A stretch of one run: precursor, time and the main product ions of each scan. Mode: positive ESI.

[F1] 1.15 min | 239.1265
(239.125 999)
(89.060 239)
(181.084 110)
(221.118 102)
(133.086 97)
(197.048 86)
(221.079 84)
(179.107 81)
(99.044 78)
(109.064 72)
(151.111 67)
(163.076 63)

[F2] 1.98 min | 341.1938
(341.194 999)
(323.147 119)
(103.039 103)
(89.060 96)
(87.044 79)
(72.956 66)
(149.848 61)

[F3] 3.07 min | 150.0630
(150.063 999)
(106.037 755)
(105.033 222)
(96.052 17)

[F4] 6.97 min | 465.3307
(465.332 999)
(95.086 105)
(89.060 100)
(209.117 100)
(57.070 97)
(81.070 90)
(109.102 84)
(71.086 71)
(133.087 69)
(59.050 66)
(163.112 66)
(121.101 57)
(126.022 57)
(376.663 56)
(153.015 55)
(329.797 53)
(91.096 49)
(349.041 45)

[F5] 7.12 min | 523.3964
(523.399 999)
(312.298 138)
(59.050 105)
(95.086 67)
(81.070 60)
(78.083 39)
(69.071 36)

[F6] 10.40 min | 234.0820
(234.082 999)
(210.951 582)
(84.960 377)
(228.961 241)
(211.941 124)
(102.970 77)

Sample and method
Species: Homo sapiens
Acquired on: Q Exactive
Preparation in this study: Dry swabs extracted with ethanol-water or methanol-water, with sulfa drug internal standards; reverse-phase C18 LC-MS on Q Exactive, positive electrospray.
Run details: time: day 13; method: C18 reverse phase, positive ESI, Q Exactive; treatment: bacteriophage therapy with antibiotics; material: feces swab; extract: ethanol-water (9:1); clinical group: Staphylococcus aureus device infection
Data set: Bacteriophage
Accession: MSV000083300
